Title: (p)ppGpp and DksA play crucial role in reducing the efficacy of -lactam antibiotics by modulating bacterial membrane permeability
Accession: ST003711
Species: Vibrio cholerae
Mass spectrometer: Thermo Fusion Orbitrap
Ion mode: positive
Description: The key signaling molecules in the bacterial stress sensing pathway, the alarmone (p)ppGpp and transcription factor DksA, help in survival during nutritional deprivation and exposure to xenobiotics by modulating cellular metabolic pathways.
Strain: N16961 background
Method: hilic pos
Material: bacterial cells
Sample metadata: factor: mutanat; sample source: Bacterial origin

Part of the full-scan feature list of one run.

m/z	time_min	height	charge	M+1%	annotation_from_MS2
494.3240	1.37	3.9e5	1	23
482.3242	1.37	3.8e5	1	30
358.3680	1.37	3.4e5	1	24
304.2483	1.37	3.4e5	1	18
521.3352	1.37	2.1e5	1	27
436.2824	1.37	2.0e5	-	-
306.2639	1.37	1.7e5	-	-
335.2540	1.37	1.6e5	-	-
399.3582	1.37	1.5e5	-	-
313.2737	1.37	1.4e5	-	-
337.1049	1.37	1.3e5	-	-
311.2581	1.37	1.3e5	-	-
400.3787	1.37	1.3e5	-	-
362.3265	1.37	1.2e5	-	-
288.2534	1.37	1.2e5	1	16
288.2897	1.37	9.7e4	-	-
516.1534	1.37	9.2e4	-	-
402.3944	1.37	9.1e4	-	-
393.2401	1.37	8.8e4	1	20
424.2459	1.37	8.7e4	-	-
316.3211	1.37	7.7e4	-	-
476.2747	1.40	1.1e5	1	19
530.2046	1.43	1.2e5	-	-
340.2596	1.46	1.0e6	1	19	C18H34N3O3+
453.3436	1.46	5.8e5	1	25	C24H45N4O4+
285.2285	1.46	4.1e5	1	16
566.4275	1.46	3.4e5	1	33
265.1313	1.46	2.8e5	1	12
378.2154	1.46	2.3e5	1	20
398.3126	1.46	1.7e5	1	19
491.2993	1.46	1.6e5	1	27
604.3834	1.46	9.9e4	1	31
227.1755	1.49	1.1e6	1	14	C12H23N2O2+
298.0969	1.49	2.6e5	1	12	5'-methylthioadenosine, C11H15N5O3S [M+H]+
245.1860	1.49	1.8e5	1	12
164.0931	1.52	1.7e5	1	8	C7H10N5+
136.9402	1.52	1.6e5	-	-
218.2115	1.52	9.6e4	-	-
296.1355	1.55	1.6e6	1	12
123.0554	1.58	1.5e5	1	9	C6H7N2O+
114.8928	1.61	9.0e4	-	-
112.8959	1.64	2.9e5	-	-
356.3523	1.67	2.4e5	1	24
358.3680	1.67	1.2e5	1	23
330.3370	1.70	1.5e6	1	22	C20H44NO2+
79.0214	1.70	4.1e5	1	2
374.3629	1.70	2.4e5	1	26
346.3316	1.73	4.4e5	1	23
302.3056	1.76	5.1e6	1	19
754.9257	1.76	1.0e5	-	-
756.9230	1.76	8.4e4	-	-
752.9286	1.76	8.2e4	-	-
274.2331	1.79	2.5e5	-	-
274.2281	1.79	2.4e5	-	-
274.2230	1.79	2.3e5	-	-
274.3258	1.79	2.2e5	-	-
274.3303	1.79	2.0e5	-	-
274.2180	1.79	1.8e5	-	-
274.2745	1.82	1.9e7	1	16
318.3004	1.85	1.6e6	1	18
168.0656	1.85	3.4e5	1	8	C8H10NO3+
311.0986	1.85	2.8e5	1	13	C12H15N4O6+
150.0551	1.85	1.1e5	-	-	C8H8NO2+
290.2690	1.90	2.5e5	1	18	C16H36NO3+
246.2429	1.93	2.7e6	1	16	C14H32NO2+
286.3105	1.96	9.6e4	1	18	C18H40NO+
733.9965	1.99	3.4e5	-	-
731.9995	1.99	2.8e5	1	7
480.3086	2.02	6.4e5	1	25	LPE 18:1, C23H46NO7P [M+H]+
730.0024	2.02	1.4e5	-	-
713.0673	2.08	3.3e6	1	8
711.0703	2.08	2.9e6	1	8
717.0612	2.08	1.5e6	1	5
709.0732	2.08	1.4e6	1	7
454.2930	2.08	1.1e6	1	24	LPE 16:0, C21H44NO7P [M+H]+
338.0503	2.08	3.9e5	-	-
285.0471	2.08	3.8e5	-	-
707.0759	2.08	3.5e5	1	6
340.0474	2.08	3.1e5	-	-
552.0603	2.08	2.3e5	-	-
287.0441	2.08	2.3e5	-	-
283.0500	2.08	2.3e5	-	-
721.0550	2.08	2.1e5	-	-
554.0573	2.08	2.0e5	1	44
553.0588	2.08	2.0e5	-	-
336.0532	2.08	2.0e5	-	-
177.0435	2.08	1.7e5	-	-
179.0406	2.08	1.7e5	-	-
716.0607	2.08	1.7e5	-	-
737.9907	2.08	1.6e5	1	6
499.0570	2.08	1.5e5	1	10
446.0538	2.08	1.4e5	1	20
551.0618	2.08	1.3e5	-	-
393.0506	2.08	1.3e5	-	-
391.0536	2.08	1.3e5	-	-
342.0444	2.08	1.3e5	-	-
497.0600	2.08	1.2e5	1	11
444.0568	2.08	1.1e5	1	24
550.0633	2.08	9.8e4	-	-
874.0736	2.08	9.7e4	1	86
873.0752	2.08	9.6e4	-	-
605.0636	2.08	8.8e4	1	51
660.0638	2.08	8.0e4	1	11
289.0411	2.08	7.8e4	-	-
872.0766	2.08	7.7e4	-	-
735.9935	2.11	2.7e5	-	-
452.2773	2.14	4.4e5	1	22	LPE 16:1, C21H42NO7P [M+H]+
262.2377	2.17	2.0e5	1	16
218.2116	2.20	2.9e6	1	13
288.2533	2.20	2.3e5	1	18	C16H34NO3+
566.4277	2.20	1.4e5	1	29
754.9258	2.20	1.3e5	-	-
426.2616	2.20	1.1e5	1	19
756.9228	2.20	1.1e5	-	-
752.9286	2.20	1.0e5	-	-
775.8551	2.20	7.8e4	-	-
393.2862	2.23	1.2e6	1	21
432.2383	2.23	8.5e5	1	28
473.2648	2.23	5.3e5	1	30
415.2117	2.23	4.5e5	1	27
231.1704	2.23	4.3e5	1	11	ValylIsoleucine, C11H22N2O3 [M+H]+
453.1675	2.23	2.3e5	1	26
538.2436	2.23	1.5e5	1	36
376.2595	2.23	1.3e5	1	22
414.2154	2.23	1.2e5	-	-
434.3127	2.23	1.1e5	1	27
362.7590	2.29	1.6e5	2	37
114.8929	2.29	1.1e5	-	-
130.0863	2.29	9.2e4	-	-	C6H12NO2+
124.0394	2.32	8.5e6	1	6	C6H6NO2+
112.8959	2.32	3.3e5	-	-
244.2635	2.35	2.5e5	1	17
326.3782	2.35	9.8e4	1	28
252.1091	2.38	1.2e5	1	13	C10H14N5O3+
282.1197	2.41	1.6e5	1	14	C11H16N5O4+
136.0619	2.44	1.0e6	1	6	C5H6N5+
290.2690	2.44	3.6e5	1	16	C16H36NO3+
272.1003	2.47	2.7e5	1	10
326.1096	2.49	6.0e5	-	-
332.3314	2.52	2.2e6	1	25	C23H42N [M]+
159.0278	2.52	3.7e5	1	7
212.9576	2.52	2.8e5	1	5
195.0989	2.52	1.0e5	1	8
182.1037	2.52	8.8e4	1	11	C7H12N5O+
196.9836	2.52	8.2e4	-	-
137.0459	2.55	1.4e7	1	5
175.0018	2.55	5.1e6	1	6
273.0843	2.55	5.0e5	1	11	C10H9N8O2+
311.0402	2.55	3.5e5	1	12	C10H8KN8O2+
138.0429	2.55	1.9e5	1	6
364.0654	2.58	2.6e5	1	14
295.0663	2.58	8.3e4	1	13	C10H8N8NaO2+
175.9988	2.58	8.2e4	-	-
356.9653	2.64	1.0e5	-	-
327.1128	2.64	8.7e4	1	9
304.3001	2.67	1.0e7	1	22	C21H38N [M]+
217.1547	2.70	1.1e5	1	11
288.1918	2.73	1.2e5	1	13	C13H26N3O4+
404.1427	2.73	7.9e4	1	20
268.1042	2.79	2.4e6	1	11
246.2064	2.82	1.2e5	1	15	C13H28NO3+
314.0638	2.87	5.9e6	1	12
276.1079	2.87	4.9e6	1	12	C11H18NO7+
589.1644	2.87	1.7e6	1	23
334.1610	2.87	8.5e5	1	14
573.1903	2.87	8.2e5	1	22	C22H34N2NaO14+
321.1657	2.87	6.9e5	1	14	C13H25N2O7+
298.0898	2.87	5.4e5	1	12	C11H17NNaO7+
352.0195	2.87	3.4e5	1	12
551.2083	2.87	2.1e5	1	26	C22H35N2O14+
186.0761	2.87	1.7e5	1	8	C8H12NO4+
425.9521	2.87	1.0e5	1	13
336.0456	2.87	1.0e5	1	13
138.0550	2.87	9.1e4	-	-
291.0491	2.90	5.1e5	1	11
286.3105	2.90	1.2e5	1	20
302.3054	2.93	1.1e5	1	20
166.0724	2.93	9.5e4	-	-	C6H8N5O+
256.3000	2.99	7.0e5	1	18	C17H38N [M]+
302.1964	3.02	1.0e7	1	16
220.1180	3.02	6.5e5	1	8	pantothenic acid, C9H17NO5 [M+H]+
233.1496	3.02	3.8e5	1	10
258.1700	3.02	2.1e5	-	-	C13H24NO4+
304.1867	3.02	8.3e4	-	-
345.2133	3.05	9.5e4	-	-	C15H29N4O5+
139.0503	3.08	5.6e5	-	-	Urocanic acid, C6H6N2O2 [M+H]+
290.1711	3.08	3.8e5	1	13	C12H24N3O5+
219.1340	3.08	2.8e5	-	-
487.2875	3.08	1.3e5	-	-	C21H39N6O7+
203.1390	3.08	1.3e5	-	-	C9H19N2O3+
189.1234	3.08	9.9e4	-	-	C8H17N2O3+
328.1270	3.08	8.8e4	-	-	C12H23KN3O5+
263.1390	3.08	8.1e4	-	-
353.1456	3.11	1.8e6	1	28	Benzyltriphenylphosphonium, C25H22P [M]+
258.2793	3.11	1.4e6	1	17
274.2741	3.11	3.1e5	1	18	C16H36NO2+
369.3225	3.11	1.4e5	-	-
229.1547	3.11	8.0e4	1	12
223.0939	3.14	8.7e6	1	9
224.0909	3.14	1.9e5	1	10
